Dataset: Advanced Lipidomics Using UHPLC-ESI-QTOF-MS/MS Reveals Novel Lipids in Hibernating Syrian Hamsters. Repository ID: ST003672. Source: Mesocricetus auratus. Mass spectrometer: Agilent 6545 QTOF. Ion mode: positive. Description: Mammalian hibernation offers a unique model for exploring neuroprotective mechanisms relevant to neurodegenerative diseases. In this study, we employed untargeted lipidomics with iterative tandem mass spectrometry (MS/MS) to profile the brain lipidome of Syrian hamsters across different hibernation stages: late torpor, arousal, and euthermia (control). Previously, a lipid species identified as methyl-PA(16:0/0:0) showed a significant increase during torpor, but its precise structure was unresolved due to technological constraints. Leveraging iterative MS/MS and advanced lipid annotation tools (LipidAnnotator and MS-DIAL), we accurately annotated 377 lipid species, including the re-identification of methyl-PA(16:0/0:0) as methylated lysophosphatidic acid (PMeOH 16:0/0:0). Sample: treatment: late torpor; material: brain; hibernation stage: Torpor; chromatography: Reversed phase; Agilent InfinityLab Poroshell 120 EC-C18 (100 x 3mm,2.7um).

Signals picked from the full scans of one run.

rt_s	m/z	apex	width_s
719	1483.427	2.8e4	3
719	800.619	2.1e4	4
719	838.631	2.0e4	5
719	1236.360	1.9e4	3
719	803.676	1.9e4	4
719	1444.400	1.6e4	3
719	767.600	1.3e4	3
719	840.688	1.2e4	4
719	822.681	9.3e3	4
719	744.590	7.6e3	5
719	762.645	7.2e3	4
719	822.599	6.3e3	4
720	842.664	7.5e4	5
720	900.717	2.1e4	4
720	796.667	2.0e4	4
720	793.616	1.6e4	4
720	770.607	1.0e4	4
720	864.647	8.1e3	5
720	825.687	6.0e3	7
721	721.508	2.8e5	23
721	808.622	1.8e4	4
721	141.139	1.2e4	378
722	834.680	1.9e5	4
722	812.698	1.1e5	4
722	663.454	9.0e4	23
722	870.751	6.9e4	4
722	808.662	1.9e4	5
722	786.680	1.2e4	3
722	696.650	8.7e3	24
722	844.734	7.8e3	4
723	947.287	1.6e5	3
723	906.259	4.8e4	3
723	846.679	1.5e4	4
723	1557.445	1.4e4	3
723	127.123	1.3e4	380
723	1518.418	8.2e3	3
723	824.697	8.0e3	4
723	670.577	7.9e3	4
723	764.573	7.7e3	16
724	815.700	6.9e4	4
724	1349.405	2.8e4	3
724	837.683	1.8e4	4
724	692.666	1.4e4	6
724	1309.378	1.4e4	3
724	820.663	8.4e3	4
725	113.108	2.0e4	393
725	672.592	1.6e4	5
725	677.547	7.1e3	5
725	693.522	6.5e3	5
726	651.650	1.7e4	5
726	876.690	1.3e4	4
727	758.606	1.4e5	4
727	850.675	1.2e5	4
727	784.622	7.8e4	5
727	780.588	4.2e4	5
727	828.693	3.2e4	4
727	810.682	2.5e4	4
727	802.569	1.8e4	5
727	1632.464	1.1e4	3
727	886.744	1.1e4	3
727	866.647	8.1e3	3
728	573.466	3.5e4	37
728	806.603	2.4e4	5
728	828.585	1.2e4	6
729	1423.423	1.5e4	3
729	532.439	1.5e4	34
729	515.413	9.4e3	35
729	810.637	8.0e3	5
729	800.654	6.9e3	6
729	856.679	6.1e3	6
729	830.665	6.0e3	8
730	647.459	9.4e4	4
730	554.550	3.4e4	6
730	645.543	2.9e4	4
730	640.588	1.7e4	5
730	661.516	1.2e4	5
730	605.550	8.1e3	4
731	1021.305	8.9e4	4
731	834.680	4.3e4	4
731	980.277	2.3e4	4
731	812.697	2.0e4	5
731	870.750	8.0e3	4
732	706.684	4.6e5	4
732	648.629	7.1e4	4
732	670.611	5.4e4	4
732	630.618	3.4e4	4
732	680.666	1.3e4	5
732	686.585	9.7e3	4
733	609.593	1.2e4	19
734	802.667	1.1e4	6
734	1498.443	9.6e3	3
735	878.816	8.8e3	6
736	815.701	8.4e3	6
737	836.694	9.3e3	6
738	870.694	1.3e4	7
738	628.374	1.1e4	5
739	1096.324	4.5e4	3
739	1095.323	4.1e4	3
739	844.679	1.7e4	6
739	708.697	1.3e4	5
739	1055.297	1.2e4	3
739	1054.296	1.1e4	4
740	720.697	6.4e3	4
743	655.598	1.2e4	5
743	786.637	8.9e3	5
743	425.399	6.6e3	4
743	812.654	6.0e3	5
747	1169.342	3.4e4	4
747	1128.315	8.9e3	4
748	906.848	1.3e4	8
749	637.624	7.9e3	25
750	582.581	1.0e4	5
750	708.697	7.3e3	4
753	773.644	2.5e4	5
755	1244.362	3.7e4	4
755	1243.361	2.9e4	4
755	1202.333	8.1e3	4
756	757.650	3.0e5	5
756	699.596	3.4e4	5
756	721.577	1.0e4	5
760	683.629	8.8e3	6
762	934.879	7.2e3	9
763	1318.380	3.1e4	4
763	1317.379	2.3e4	4
763	1277.353	8.1e3	4
763	1276.352	6.0e3	4
766	853.682	8.1e4	4
766	812.655	1.1e4	5
766	795.628	6.3e3	4
771	1392.399	2.3e4	5
771	1391.397	1.6e4	4
771	1351.371	6.2e3	5
774	883.734	6.7e3	13
778	665.655	6.3e3	22
780	1466.417	1.5e4	5
780	1465.415	9.8e3	4
780	711.661	6.9e3	7
783	897.750	6.1e3	13
794	911.766	1.1e4	14
796	833.734	6.5e3	11
797	921.746	4.3e5	4
797	880.718	4.7e4	4
797	863.690	1.7e4	4
797	885.673	1.7e4	4
797	170.154	1.5e4	385
797	901.646	6.3e3	5
801	156.138	8.2e3	387
803	739.692	5.9e3	6
807	847.750	6.6e3	13
814	809.734	1.5e4	9
814	768.707	6.3e3	9
817	835.749	1.2e4	9
819	939.802	8.8e3	21
820	861.765	1.2e4	12
827	823.750	1.6e4	14
827	782.723	6.6e3	14
829	767.723	6.8e3	6
831	849.765	9.4e3	14
832	875.781	8.6e3	11
842	837.765	3.3e4	9
842	796.738	1.3e4	9
843	941.827	1.3e4	8
844	915.812	7.5e3	11
845	863.781	1.4e4	12
846	889.796	1.1e4	12
856	877.797	6.8e3	16
857	851.781	2.5e4	14
857	810.754	8.1e3	14
873	943.844	2.5e4	8
873	917.828	1.4e4	10
874	891.812	1.1e4	11
875	865.797	4.4e4	9
875	824.770	1.4e4	8
876	829.725	6.0e3	8
893	879.812	8.8e3	18
894	402.358	8.0e3	428
914	893.828	1.9e4	9
915	852.801	6.5e3	9
929	304.300	1.2e4	440
937	116.144	7.0e3	381
939	138.128	6.6e3	383
957	130.159	9.5e3	388
960	921.859	2.0e4	9
960	880.832	6.6e3	9
985	111.092	2.3e4	390
999	125.107	3.2e4	390
999	103.131	6.1e3	371
1008	213.009	7.9e3	350
1009	139.123	1.7e4	390
1014	110.097	8.8e3	384
1015	949.890	2.2e4	10
1015	908.864	6.5e3	11
1077	241.003	1.4e4	352
1077	104.992	6.5e3	361
1078	268.999	1.2e4	320
1079	102.128	8.7e4	370
1082	164.921	7.3e3	6
